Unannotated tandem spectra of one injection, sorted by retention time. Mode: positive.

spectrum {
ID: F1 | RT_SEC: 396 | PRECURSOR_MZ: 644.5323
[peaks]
111.1163  89
133.0868  96
149.0887  80
150.0678  115
155.0962  86
166.0908  83
175.1002  137
177.1118  353
184.2103  80
221.1340  131
257.2463  210
276.1601  83
301.2718  86
316.2824  134
332.1887  83
332.9501  83
353.2160  118
365.1337  159
366.1368  80
387.1469  83
397.0845  80
397.2628  127
459.2829  159
460.2845  111
508.2700  111
511.1609  86
561.3971  306
562.3954  159
563.7784  83
627.4697  1000
628.4659  350
629.4739  223
640.4072  80
641.4792  197
642.3771  105
642.4965  99
}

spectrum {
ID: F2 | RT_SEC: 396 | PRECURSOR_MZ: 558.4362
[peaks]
89.0596  135
102.0673  184
113.1346  124
133.0872  324
146.0959  140
293.2076  135
309.1833  130
327.2999  146
332.2430  135
333.1956  216
334.2721  151
339.7070  130
348.7264  140
349.1870  151
381.3512  130
387.2838  135
415.1469  124
429.6948  130
450.2657  135
458.7896  362
459.2935  238
539.4095  173
549.8871  1000
550.3878  902
550.8992  195
552.3647  411
552.8569  335
556.3724  168
556.4395  330
}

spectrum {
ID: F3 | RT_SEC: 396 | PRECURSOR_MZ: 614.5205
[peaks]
103.0884  41
133.0856  121
173.1540  69
174.1637  38
177.1105  155
178.1195  39
188.0979  41
217.1554  43
221.1335  39
223.1501  38
227.2319  87
231.1953  62
265.1663  79
271.2637  64
272.2637  59
277.0994  41
283.1792  123
309.1902  67
315.2884  164
337.1034  216
353.2245  46
371.2282  51
382.0934  39
415.2547  203
475.8216  43
494.3097  43
497.8215  39
505.3139  39
553.4296  88
593.3571  39
597.4580  1000
598.4615  517
599.4611  74
601.4489  39
605.7966  46
612.4667  52
}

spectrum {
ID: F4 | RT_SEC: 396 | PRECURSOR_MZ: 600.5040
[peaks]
89.0596  85
133.0860  280
169.1947  130
177.1131  334
221.1380  290
257.2456  201
261.1097  123
265.1623  242
271.2592  150
301.2749  191
307.2635  85
309.1918  133
327.2020  96
345.3111  116
357.2234  85
365.1339  604
366.1425  116
371.2299  126
398.3616  85
415.2547  304
423.2852  85
451.3781  85
465.3833  99
495.3845  85
502.8153  106
503.3102  130
517.3807  92
539.4274  89
583.4431  1000
583.8156  116
584.4396  533
585.4431  119
597.3713  140
597.4562  167
598.4535  99
598.4766  140
}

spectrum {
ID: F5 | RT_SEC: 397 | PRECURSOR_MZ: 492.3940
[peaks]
124.0833  46
133.0867  175
161.1215  60
177.1152  92
183.2105  51
184.2185  72
199.1321  75
227.2379  54
243.1456  52
289.1660  49
301.7226  49
318.7095  44
333.1884  64
345.7403  48
362.2408  44
384.2368  87
384.7371  100
392.7473  138
393.2501  86
395.2229  195
478.3362  48
483.8496  1000
484.3512  417
484.8530  146
485.3568  77
486.3266  411
486.8255  229
487.3181  78
490.3942  58
}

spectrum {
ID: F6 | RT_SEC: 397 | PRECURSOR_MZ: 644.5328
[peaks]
93.0687  342
111.1184  382
177.1096  408
183.2105  540
197.0158  316
210.1169  316
219.1259  329
221.1380  1000
222.1444  355
261.1505  355
262.1122  316
278.1828  355
279.2251  316
284.2546  316
298.1859  329
315.2756  513
317.7093  408
323.2336  316
365.1378  448
397.7031  342
427.2667  329
429.3779  513
459.2698  540
461.2916  421
483.9493  382
538.8404  316
561.3903  764
562.4045  461
617.6088  329
627.4671  711
628.4767  592
629.4453  355
630.7629  329
641.4790  908
642.4827  803
642.9258  355
}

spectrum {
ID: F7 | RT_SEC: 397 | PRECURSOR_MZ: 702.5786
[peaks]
91.0560  109
105.0330  196
117.0912  186
133.0854  277
163.0730  145
183.2059  182
184.2104  127
199.1235  105
221.1342  168
223.1561  127
265.1613  168
306.1561  109
309.1920  109
315.2922  491
337.1029  109
343.1578  109
344.7169  127
360.1699  200
365.1391  609
503.3061  182
553.4260  150
582.2648  123
587.4158  136
600.2303  123
605.4242  941
606.4252  587
607.4061  209
607.4409  232
620.3345  109
669.4664  114
674.9619  132
680.8585  114
685.5104  1000
686.5101  318
687.5219  127
700.9534  109
}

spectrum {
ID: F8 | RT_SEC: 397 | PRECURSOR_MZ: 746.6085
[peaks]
133.0820  178
141.1681  113
177.1107  277
179.1239  99
183.2127  122
203.1289  99
216.9445  108
221.1285  103
223.1640  183
240.1674  108
245.1399  103
251.0892  122
265.1339  103
267.1808  99
268.1599  141
309.1924  99
315.2957  192
342.3620  99
349.8563  108
353.2093  150
380.1797  122
425.3248  127
491.2552  160
522.3071  103
527.5368  160
547.3344  141
588.6924  103
626.3811  127
649.4477  1000
650.4484  314
651.4615  249
729.5338  892
730.5358  441
731.5320  253
732.5586  117
743.4401  211
}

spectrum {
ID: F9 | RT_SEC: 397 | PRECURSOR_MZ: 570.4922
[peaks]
89.0559  52
127.1465  72
133.0867  171
177.1117  202
183.2085  69
187.0712  29
221.1391  156
227.2347  58
243.1439  33
251.1679  38
259.0949  31
261.1151  30
261.8546  33
265.1650  98
266.1670  43
271.2645  151
283.1719  34
309.1889  40
315.2888  127
327.2039  62
337.1065  30
371.2252  346
372.2315  122
373.2279  36
403.3536  30
465.3771  35
480.0728  33
509.3242  35
509.3995  30
525.4062  37
538.8516  30
549.5084  41
553.4313  1000
554.4318  369
555.4366  122
568.4481  40
}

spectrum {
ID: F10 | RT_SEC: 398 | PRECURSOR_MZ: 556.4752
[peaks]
113.1439  83
115.0575  61
133.0858  115
155.0789  86
175.0953  115
177.1119  333
183.2110  88
199.1219  139
213.2206  147
221.1342  93
222.1355  71
254.1393  64
257.2472  178
265.1673  152
271.0918  61
283.1728  90
288.0554  61
298.7390  73
301.2845  73
309.1867  98
327.1974  95
333.2079  61
347.2430  64
353.2126  71
371.2290  352
450.2780  105
457.2818  64
458.7861  73
539.4154  1000
540.4191  264
541.4244  76
542.4280  90
549.8893  110
550.4006  83
553.4307  68
554.4374  110
}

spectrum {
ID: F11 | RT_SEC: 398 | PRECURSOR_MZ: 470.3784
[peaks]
102.0674  96
124.0784  42
127.1490  67
133.0855  220
177.1138  54
183.2127  50
243.1510  46
265.1634  80
317.7057  80
323.7307  63
333.1924  75
350.3250  43
362.2195  62
362.7202  52
370.7347  267
371.2375  202
371.7397  83
372.2338  67
373.2104  212
373.7108  58
381.2077  43
406.2460  43
451.3626  63
453.3173  84
461.8383  1000
462.3380  581
462.8368  72
463.3418  66
464.3156  276
464.8180  268
465.3262  84
468.3866  176
}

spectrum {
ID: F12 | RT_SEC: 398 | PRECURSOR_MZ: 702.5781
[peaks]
106.0365  120
133.0843  282
163.0755  315
177.1114  157
181.2324  111
183.2096  116
190.1185  120
221.1350  176
227.1210  111
267.1868  111
272.2552  111
274.9423  134
283.2699  134
287.0001  111
302.2063  111
309.1946  157
337.1119  171
365.1358  417
385.0842  111
397.1758  120
465.8724  111
475.1495  116
503.3015  236
504.3034  120
605.4250  639
605.7574  120
606.2518  111
606.4280  134
607.4350  162
652.3832  111
685.5074  1000
686.5115  514
687.5231  134
699.4237  116
700.3323  120
700.5012  111
}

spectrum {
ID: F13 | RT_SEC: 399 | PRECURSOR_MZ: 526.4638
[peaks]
103.0762  24
133.0872  188
134.0868  23
149.8788  27
166.0882  23
177.1117  90
183.2099  80
189.1655  24
199.1266  47
217.0117  29
221.1379  83
227.2347  48
232.1315  28
271.2654  58
272.2728  23
309.1887  23
314.1149  25
315.2895  72
327.2021  394
327.2783  24
328.2021  52
329.2102  45
365.1489  27
403.3360  25
425.2261  34
460.0323  24
465.3741  43
494.3110  109
494.7996  46
505.2905  25
509.4047  1000
510.4086  302
511.4106  71
512.4068  42
524.2534  29
524.3095  40
}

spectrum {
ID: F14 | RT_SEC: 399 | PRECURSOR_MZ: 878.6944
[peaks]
113.0571  406
117.0904  422
123.1150  359
133.0864  640
177.1093  625
179.1238  391
181.0958  562
197.0984  406
203.1089  328
209.1292  344
215.0916  328
222.1086  344
223.1173  328
277.0926  359
309.1972  312
315.2898  422
321.1277  375
336.0885  359
371.0772  391
373.1369  344
413.1761  547
485.2978  438
497.9631  359
536.4610  359
551.2200  469
564.0522  391
579.4657  359
659.3335  328
732.7544  359
742.8160  391
781.5304  813
782.5317  813
816.0374  391
861.6190  1000
862.6117  891
868.4794  344
}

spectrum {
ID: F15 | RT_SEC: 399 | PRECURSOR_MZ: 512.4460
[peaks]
133.0852  482
144.0769  82
156.1951  73
166.0895  85
175.0954  96
177.1117  380
199.1246  82
221.1355  219
230.1544  73
239.1470  126
243.1502  70
257.2477  88
271.2598  76
283.1749  70
284.1740  76
301.2738  146
309.1946  73
323.2655  70
326.1749  67
327.2041  211
328.2031  102
364.0858  70
364.7729  73
385.2283  70
397.2390  70
406.2504  181
407.2514  73
415.2886  73
472.7986  94
492.7677  70
495.3880  1000
496.3911  330
506.3537  102
508.3416  70
509.4030  114
510.4070  99
}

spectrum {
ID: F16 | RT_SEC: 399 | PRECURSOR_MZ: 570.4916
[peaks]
132.9999  61
133.0849  153
150.0273  66
177.1121  242
183.2066  66
221.1352  163
221.1626  59
223.1511  69
239.1514  64
263.0915  59
271.2665  97
295.6948  66
296.1497  74
306.7233  71
315.2853  127
316.2902  59
317.2931  71
327.2058  59
335.1815  64
371.2259  344
372.2294  115
403.7168  66
459.6870  61
461.9791  66
472.2905  71
480.7973  99
483.2755  81
509.4116  94
527.9805  61
534.8320  61
550.3647  66
553.4301  1000
553.5064  64
554.4301  491
555.4510  69
561.3589  61
}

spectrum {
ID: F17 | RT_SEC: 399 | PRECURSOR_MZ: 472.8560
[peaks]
133.0847  335
221.1329  140
227.2377  146
233.0733  165
254.1396  124
265.1649  227
298.7491  140
315.2845  102
334.1944  109
353.2187  118
362.2238  369
363.2250  205
370.7312  124
371.2354  286
373.2125  407
373.7158  152
377.2097  118
384.2360  161
416.2698  112
452.3676  96
461.8365  1000
462.3346  578
462.8385  376
464.3122  953
464.8162  310
465.3246  199
465.8196  121
465.9922  99
470.3494  593
470.8502  733
}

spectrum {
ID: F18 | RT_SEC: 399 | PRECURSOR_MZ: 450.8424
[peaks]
133.0881  103
177.1123  267
188.0988  103
210.1122  133
221.1374  108
232.1224  117
243.1485  183
254.1419  142
257.2453  100
276.1546  133
296.1795  133
340.2072  261
348.7221  114
349.2231  164
349.7260  117
351.1970  675
351.7022  247
352.2007  147
362.2213  189
362.7288  289
425.1824  108
431.8219  111
437.2322  128
439.8228  522
440.3246  367
440.8299  219
441.3296  119
442.3006  1000
442.8006  375
443.3049  242
443.8038  119
448.3348  344
448.8394  328
449.3371  328
}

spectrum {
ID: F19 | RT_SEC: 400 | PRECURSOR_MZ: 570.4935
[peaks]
127.1509  30
131.0694  45
133.0846  303
133.9234  37
156.8893  32
164.1019  33
166.0883  35
175.0991  52
177.1139  201
183.2110  52
221.1373  124
227.2341  45
243.1499  30
265.1676  85
266.1547  30
268.2120  32
271.2663  93
272.2699  30
283.1670  42
298.7355  30
315.2855  73
327.2007  47
337.1033  32
371.2282  327
372.1814  39
372.2289  134
380.0749  34
450.2719  32
503.2945  40
510.4135  35
538.8403  59
553.4304  1000
554.4357  264
555.4420  52
556.4451  50
568.4407  42
}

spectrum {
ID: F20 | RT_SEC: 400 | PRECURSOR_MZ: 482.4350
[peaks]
114.1358  36
117.0891  56
125.1309  32
127.1488  36
131.0705  34
133.0856  116
134.0880  52
141.1144  33
149.8691  37
152.1022  32
155.0986  36
164.1032  32
175.1254  32
177.1122  169
183.2121  80
189.0590  47
195.1211  34
215.1442  34
221.1406  33
227.0401  32
228.2371  37
238.1379  34
239.1470  32
253.1413  37
265.1613  62
268.2641  36
271.2604  96
283.1755  405
295.6813  42
362.2256  40
386.1188  36
435.3145  37
461.2841  37
465.3790  1000
466.3803  264
467.3871  66
}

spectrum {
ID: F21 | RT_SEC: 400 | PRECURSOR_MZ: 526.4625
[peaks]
115.1130  47
117.0969  49
127.1497  47
133.0847  169
146.0935  47
175.0949  47
176.1059  47
177.0013  53
177.1127  193
183.2108  85
195.1303  49
219.1171  47
221.1410  159
222.1414  47
223.1534  49
226.1661  53
227.2439  47
265.1613  112
271.2760  75
274.1779  57
283.1753  77
309.1895  49
315.2881  161
327.2009  521
328.2044  120
329.1946  55
337.1138  55
377.3277  49
428.7598  55
434.1786  49
436.7833  49
494.8107  49
508.4032  53
509.4052  1000
510.4055  382
511.4072  65
}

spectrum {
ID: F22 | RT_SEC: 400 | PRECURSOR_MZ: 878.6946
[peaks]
111.1205  278
133.0851  500
165.0853  347
177.1257  292
181.1895  292
203.0977  389
209.1178  361
227.2439  278
257.1335  333
261.1215  306
265.1727  319
267.0150  375
267.0865  278
275.1500  292
291.1064  361
309.1938  597
315.2851  333
318.1985  306
353.2152  347
360.3265  333
388.9096  431
398.2702  375
440.8412  445
505.9194  278
507.1904  278
541.2430  333
567.7277  278
667.8210  292
678.4479  278
691.2900  333
702.1752  292
781.5322  584
861.6114  1000
862.6164  792
875.4946  319
876.5574  431
}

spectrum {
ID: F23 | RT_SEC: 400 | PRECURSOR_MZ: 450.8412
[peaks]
133.0864  132
155.1062  100
177.1135  129
188.1025  204
196.0865  96
210.1075  107
217.8680  100
221.1376  168
243.1563  107
254.1370  146
307.1658  182
340.2095  146
340.4148  93
340.7109  93
345.7476  104
348.7207  164
349.2169  150
351.1979  318
351.7004  246
352.2171  179
362.2169  386
366.1605  104
421.2599  96
432.3079  132
437.2321  161
439.8226  486
440.3254  418
440.8308  93
442.3014  1000
442.8009  575
443.2994  93
448.3337  414
448.8377  218
}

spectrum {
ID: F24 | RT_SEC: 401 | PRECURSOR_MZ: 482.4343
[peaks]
93.0667  51
112.0882  72
114.1337  51
133.0860  421
134.0869  111
139.1531  45
141.1136  53
141.1634  47
147.1191  49
177.1096  199
183.2094  78
192.9142  45
195.1276  47
199.1275  51
201.9065  45
239.1411  45
265.1624  101
271.2615  101
280.1395  55
281.2355  64
283.1747  649
284.1797  113
307.1798  47
315.2912  66
316.2755  45
340.2057  45
351.6959  45
384.2379  88
398.2544  47
421.3733  45
445.3616  45
450.8004  68
461.2916  51
465.3778  1000
466.3800  220
467.3822  66
}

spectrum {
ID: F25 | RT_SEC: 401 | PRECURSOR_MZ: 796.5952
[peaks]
133.0860  306
135.0857  387
139.0406  323
178.1114  306
227.1810  339
233.0722  355
239.1608  323
267.1158  306
267.1385  306
268.1827  371
298.1722  387
301.7122  339
316.3038  355
319.1996  403
403.1939  339
436.2983  371
446.9701  323
485.8802  323
518.7822  436
537.9453  403
539.3666  306
584.0605  306
591.2908  306
605.4100  339
613.3467  403
621.3699  323
710.2227  387
738.9144  387
776.5864  355
780.6628  306
785.4200  323
791.5925  306
792.5925  1000
793.5889  597
793.6441  516
794.6033  339
}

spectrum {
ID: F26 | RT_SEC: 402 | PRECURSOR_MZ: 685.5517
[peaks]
125.1286  236
133.0853  406
134.0845  387
161.1163  443
177.1107  943
178.1172  217
179.1249  217
183.2091  330
214.9079  236
215.0275  236
221.0757  321
221.1395  689
222.1413  236
227.2416  396
228.2400  236
232.1224  264
265.1619  349
271.2601  1000
283.1809  245
309.1940  443
312.2079  245
315.2906  557
316.2890  302
340.1140  264
354.2226  264
355.2809  274
369.4474  217
397.2454  283
403.3495  217
460.2693  264
466.3916  245
485.3235  217
503.2261  217
503.3042  858
509.3958  453
598.4436  292
}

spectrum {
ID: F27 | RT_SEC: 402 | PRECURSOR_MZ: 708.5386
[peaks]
144.0936  103
149.0596  76
186.1232  89
203.0551  72
275.0971  72
333.1570  72
336.2235  79
347.1774  79
351.2112  69
365.1353  1000
366.1375  217
367.1519  79
367.3789  82
409.2209  72
464.2513  86
486.8798  69
514.2720  72
578.3273  79
592.6983  72
604.8619  72
634.7289  96
657.1554  86
663.4501  72
675.3593  76
675.4937  82
676.1553  72
676.2639  69
679.1212  89
679.2455  76
688.5121  107
704.5362  175
705.5453  402
706.3723  82
706.4761  76
706.5554  100
706.7452  86
}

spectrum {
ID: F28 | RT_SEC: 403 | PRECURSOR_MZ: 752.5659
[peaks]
135.0925  383
212.1275  367
233.0686  333
256.0887  400
257.1780  333
265.2471  317
268.1240  367
271.2587  333
285.2342  367
290.1446  550
296.1943  417
301.1631  317
338.1111  317
383.1589  317
412.7762  317
451.6736  367
469.2817  383
481.7863  333
492.9002  383
525.9987  367
556.4516  333
570.6022  350
591.8225  400
597.2476  333
621.2755  433
666.3931  333
707.3638  383
731.5871  317
732.5339  383
748.5676  1000
749.5753  984
750.4443  317
750.5626  450
}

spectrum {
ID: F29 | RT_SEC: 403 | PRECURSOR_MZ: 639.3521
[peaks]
95.0452  31
133.0852  115
141.1185  24
141.1657  36
161.1185  26
177.1103  120
210.1138  24
221.1367  65
229.0428  23
235.1495  24
239.1574  23
243.1346  25
251.1458  24
265.1607  73
272.2760  23
309.1986  27
315.2871  54
325.0986  24
325.1972  1000
326.2035  172
327.2066  39
337.1050  746
338.1052  196
339.1057  32
341.1682  24
371.2273  50
397.2369  41
408.2200  29
415.2421  27
459.2831  89
527.8243  25
551.7198  29
597.4525  35
618.3104  25
636.4183  42
637.4114  43
}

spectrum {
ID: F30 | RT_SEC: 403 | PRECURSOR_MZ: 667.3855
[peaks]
105.0315  22
109.0925  24
145.0954  22
164.0267  24
164.9703  24
194.8716  24
233.7886  30
238.9671  27
245.0264  24
285.0999  25
285.1537  27
297.2389  29
309.1623  25
310.0265  26
324.9552  27
325.0986  27
325.1983  871
326.1996  129
327.2029  54
337.1043  32
365.0723  26
365.1363  1000
365.3428  25
366.1409  301
366.1947  25
367.1365  76
382.0583  22
408.7987  26
411.8679  25
470.2471  24
473.2615  25
510.3117  22
660.4426  24
663.4637  370
664.4693  634
665.4685  181
}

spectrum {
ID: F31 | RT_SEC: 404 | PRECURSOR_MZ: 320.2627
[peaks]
89.0221  32
92.8731  19
110.9759  18
117.0173  19
131.0330  23
135.0299  23
145.0866  1000
146.0903  100
147.0889  36
151.0960  18
159.1370  37
173.0805  85
174.0811  18
189.0398  21
191.0936  38
200.8089  19
201.1492  534
202.1545  90
205.0946  22
210.0706  26
211.2018  21
215.0187  21
219.1568  38
227.1000  21
229.1418  75
233.0674  20
238.1011  19
247.1562  28
266.1322  20
275.1532  27
303.2140  52
304.2200  30
317.1070  19
318.2087  64
318.3155  18
318.7043  75
}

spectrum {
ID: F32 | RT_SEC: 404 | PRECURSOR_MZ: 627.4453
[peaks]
102.9188  53
103.0419  64
121.0871  42
131.0876  47
133.0842  56
143.0858  42
177.1093  56
185.0100  44
210.1225  67
211.0169  42
229.1572  51
243.1470  51
245.0170  53
251.1237  49
271.0590  60
271.2620  60
283.1460  53
286.1618  60
307.1519  47
315.2084  51
325.1982  1000
326.2012  191
338.1001  44
341.2003  51
345.2560  51
387.1861  67
413.7504  71
514.2631  44
530.7474  62
534.2851  53
541.5945  51
591.9628  47
609.4576  44
611.4346  53
624.4266  120
625.4213  47
}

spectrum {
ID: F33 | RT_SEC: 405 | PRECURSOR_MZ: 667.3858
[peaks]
149.0572  58
160.9978  61
163.0783  48
172.0890  61
235.0001  56
250.1353  53
250.9694  48
254.1102  58
283.1694  56
303.2233  58
325.1989  647
326.2044  91
341.1892  56
355.2879  41
356.2935  48
360.1886  58
363.9304  56
365.1359  1000
366.1379  271
366.2708  48
433.2095  61
455.2430  51
575.4667  76
578.7434  51
600.3325  51
638.8986  51
647.0310  56
660.4932  48
661.4440  48
663.4666  632
664.4685  898
665.4694  234
}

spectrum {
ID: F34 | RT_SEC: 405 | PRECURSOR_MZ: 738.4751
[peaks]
91.0559  238
103.0230  361
104.0190  221
117.0882  344
133.0871  197
147.0436  705
153.0945  172
191.0675  205
201.1133  172
221.0867  614
221.1644  164
222.0817  352
231.1057  189
233.1191  197
236.1001  164
240.1087  229
242.0946  246
249.1551  189
253.1570  189
269.2321  164
277.1457  180
337.1258  189
365.1354  197
393.2624  172
419.1959  189
461.5648  172
463.2451  180
471.2091  189
541.3058  1000
542.3002  385
543.3127  180
544.3003  189
545.2471  180
597.5879  213
673.4385  180
703.9254  180
}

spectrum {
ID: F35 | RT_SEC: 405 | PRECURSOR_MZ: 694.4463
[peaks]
103.0201  205
133.0871  133
145.0674  120
147.0480  286
149.0445  91
161.0992  133
189.0894  94
191.0743  286
221.0840  192
222.0909  84
235.1022  127
239.0941  153
241.0895  120
251.1426  81
263.1560  110
265.1273  84
279.1267  175
296.6838  104
297.1464  88
309.1324  88
343.2196  88
364.4503  101
365.1286  107
381.1117  179
415.2470  88
439.2519  94
456.2362  81
478.0490  104
497.2753  1000
498.2828  227
499.2776  140
511.1160  81
659.4205  81
661.3826  101
677.3797  107
678.3676  91
}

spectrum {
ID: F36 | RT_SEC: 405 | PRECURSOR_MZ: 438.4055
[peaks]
111.0785  43
118.9762  45
133.0854  373
134.0891  59
151.0954  89
175.1543  51
177.1115  389
179.1292  45
183.2120  126
184.8910  57
195.1246  49
199.1215  110
221.1348  71
225.9209  43
229.0398  55
236.8448  43
239.1487  1000
240.1514  77
241.1557  43
243.1484  101
265.1597  59
267.1936  43
271.2665  61
291.2803  43
309.1916  47
315.2896  55
318.1878  45
340.2074  101
340.7055  75
353.1978  49
377.3288  51
411.1095  55
419.3425  45
421.3531  775
422.3542  239
423.3571  65
}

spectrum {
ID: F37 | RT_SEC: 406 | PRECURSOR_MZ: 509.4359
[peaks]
111.1163  100
113.1333  110
131.0702  66
133.0876  332
134.0891  63
135.1001  63
149.0572  70
177.1113  266
178.1161  83
183.2140  169
184.2157  143
195.1714  63
197.0035  70
217.1612  76
221.1407  70
223.9795  83
238.9732  66
239.1461  140
264.8831  76
265.1575  116
271.2579  150
272.2027  83
283.1744  130
287.1785  80
306.8034  76
327.2007  1000
328.2049  73
334.8104  70
375.2024  73
439.2019  66
444.2250  66
465.3704  70
468.8139  73
472.3190  73
486.7921  66
507.3136  73
}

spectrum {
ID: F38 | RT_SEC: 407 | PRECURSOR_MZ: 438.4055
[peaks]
120.8662  26
125.1309  26
127.1527  31
133.0848  187
134.0885  27
135.1064  32
155.1012  39
167.0377  31
174.9965  27
177.1136  84
183.2098  81
195.1256  72
199.1303  35
221.1371  72
228.2460  29
229.1060  32
239.1490  1000
240.1525  130
241.1517  29
271.2656  62
272.2748  30
315.2901  62
326.1642  35
334.3049  31
340.2029  36
355.2799  37
356.2817  47
392.7617  30
417.2401  27
417.7438  27
421.3516  964
422.3564  262
423.3542  100
424.3755  30
433.1930  27
436.3356  27
}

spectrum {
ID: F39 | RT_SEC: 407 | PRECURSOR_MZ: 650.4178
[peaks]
101.0035  50
103.0219  95
104.0150  48
117.0401  87
117.0969  41
147.0470  232
149.0456  58
161.1189  46
165.0546  45
191.0746  78
195.0409  45
222.0850  132
233.1188  45
235.1002  108
237.0927  48
239.0931  67
263.1174  45
279.1213  110
289.0888  43
319.1852  46
323.1523  50
337.1046  1000
338.1094  297
339.1040  48
341.1084  45
365.1384  91
397.2827  45
411.2055  80
425.2549  45
441.2086  43
443.9317  50
453.2524  444
454.2525  141
455.2593  76
617.3531  43
639.8036  45
}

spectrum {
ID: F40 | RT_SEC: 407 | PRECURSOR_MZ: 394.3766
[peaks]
107.0709  61
111.1205  38
117.0926  33
124.0168  32
133.0863  148
134.0891  71
135.0949  50
141.1586  37
151.0945  71
166.9760  33
167.0326  38
177.1134  241
183.2121  35
194.8272  33
195.1232  1000
195.1937  33
196.1247  91
196.1644  33
221.1467  42
227.2378  37
241.1420  42
262.9271  32
271.2634  100
306.1239  38
316.2966  32
331.1603  35
332.6963  32
335.2508  38
353.1927  40
371.2221  32
374.1632  37
377.3274  508
377.4396  32
378.3317  141
379.3313  48
}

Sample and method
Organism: Homo sapiens
Acquired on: maXis
Study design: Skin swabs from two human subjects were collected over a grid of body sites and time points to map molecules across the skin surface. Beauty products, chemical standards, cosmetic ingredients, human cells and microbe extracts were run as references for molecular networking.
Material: skin swab
Project: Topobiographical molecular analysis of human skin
